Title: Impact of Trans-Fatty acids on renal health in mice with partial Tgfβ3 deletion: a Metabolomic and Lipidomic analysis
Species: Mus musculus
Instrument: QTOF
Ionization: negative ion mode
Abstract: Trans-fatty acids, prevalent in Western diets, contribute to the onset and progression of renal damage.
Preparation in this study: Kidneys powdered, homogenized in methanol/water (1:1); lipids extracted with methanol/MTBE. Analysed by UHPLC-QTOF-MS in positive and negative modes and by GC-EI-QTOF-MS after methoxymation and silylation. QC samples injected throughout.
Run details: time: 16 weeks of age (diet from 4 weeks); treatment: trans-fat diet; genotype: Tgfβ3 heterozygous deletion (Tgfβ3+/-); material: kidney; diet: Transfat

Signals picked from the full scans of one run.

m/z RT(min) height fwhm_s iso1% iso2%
450.140 0.80 6.2e3 8 - -
288.876 0.80 5.1e3 5 - -
233.861 0.80 4.7e3 5 - -
126.880 0.80 4.4e3 9 - -
202.877 0.80 4.4e3 5 - -
344.111 0.80 4.1e3 7 - -
955.972 0.81 2.0e4 12 20 34
187.041 0.81 1.7e4 5 - -
115.020 0.81 8.2e3 5 - -
390.953 0.81 7.5e3 3 - -
303.921 0.81 6.1e3 5 - -
186.043 0.81 5.2e3 5 - -
219.844 0.81 4.1e3 7 - -
89.024 0.83 2.5e4 9 5 -
130.992 0.83 1.3e4 12 - -
530.967 0.83 5.2e3 168 - -
182.058 0.83 5.1e3 10 - -
178.920 0.83 4.8e3 8 - -
580.964 0.83 4.7e3 211 - -
302.101 0.85 6.1e4 12 10 3
376.191 0.85 8.8e3 5 20 -
277.122 0.85 7.9e3 10 - -
412.168 0.85 7.6e3 5 - -
180.988 0.85 6.3e3 515 - -
313.118 0.85 4.9e3 5 21 -
559.203 0.85 4.4e3 9 - -
230.986 0.86 5.8e3 22 - -
93.035 0.86 5.0e3 8 - -
211.001 0.88 9.2e3 14 - -
213.055 0.90 1.0e4 10 - -
121.029 0.90 5.8e3 12 - -
317.082 0.90 5.0e3 12 28 -
357.090 0.90 4.8e3 13 15 -
280.983 0.90 4.7e3 36 - -
251.096 0.90 4.6e3 6 - -
126.996 0.91 4.9e4 5 7 30
368.088 0.91 1.3e4 9 12 12
354.072 0.91 1.0e4 12 13 -
300.049 0.93 8.6e3 15 12 -
409.108 0.93 7.2e3 14 27 -
243.027 0.93 6.0e3 20 12 -
330.980 0.93 5.3e3 46 - -
280.062 0.95 1.4e4 6 19 -
96.969 0.98 3.1e4 15 - -
267.114 1.03 1.1e4 6 15 -
293.178 1.05 8.3e3 8 21 -
259.023 1.05 5.1e3 60 - -
344.154 1.06 6.5e3 6 20 -
347.093 1.06 5.0e3 16 - -
380.977 1.06 4.9e3 145 - -
365.164 1.08 7.5e3 6 23 -
430.974 1.08 4.9e3 118 - -
269.123 1.08 4.2e3 5 16 -
289.087 1.16 9.0e3 15 - -
151.897 1.16 5.0e3 63 - -
480.970 1.21 5.1e3 113 - -
982.990 1.25 8.3e3 504 - -
417.229 1.38 5.1e3 7 29 -
96.961 1.41 4.0e4 246 - -
265.149 1.43 1.3e5 6 14 5
297.153 1.51 2.5e4 6 19 6
265.158 1.60 1.1e5 11 11 2
309.175 1.60 4.4e4 7 16 -
181.064 1.61 5.5e3 13 12 -
666.061 1.65 1.0e5 13 45 13
664.065 1.65 4.2e3 15 - -
353.201 1.68 2.7e4 6 18 6
397.227 1.73 1.3e4 6 25 6
441.253 1.76 6.2e3 7 26 9
311.169 1.78 1.0e5 6 18 5
297.244 1.80 9.7e3 11 26 -
293.180 1.96 4.3e4 7 17 5
421.227 2.00 5.2e3 7 21 -
507.273 2.05 8.5e3 15 24 -
325.185 2.11 1.2e5 8 18 5
303.233 2.18 6.5e3 8 20 -
544.268 2.23 6.9e3 20 28 -
337.206 2.25 1.4e4 7 18 -
524.279 2.31 2.4e4 7 28 6
500.279 2.35 9.5e4 7 26 4
476.279 2.35 1.8e4 9 26 6
568.266 2.35 4.9e3 8 25 -
612.331 2.38 8.2e3 10 35 -
381.232 2.40 8.2e3 7 20 8
452.279 2.40 4.7e3 8 - -
588.331 2.43 2.0e4 11 32 -
504.310 2.43 6.1e3 12 34 -
564.331 2.45 3.8e4 13 30 8
425.258 2.46 4.1e3 7 20 -
136.984 2.48 9.7e3 476 - -
483.273 2.50 1.4e4 8 26 7
339.201 2.53 6.5e4 7 19 4
509.289 2.55 8.7e3 10 28 -
736.139 2.60 5.4e4 15 49 16
452.279 2.63 3.5e4 8 23 5
526.294 2.63 5.0e3 7 - -
329.030 2.70 6.9e3 477 - -
540.332 2.73 1.2e5 11 25 5
480.310 2.73 1.9e4 11 25 5
608.318 2.73 4.5e3 12 27 -
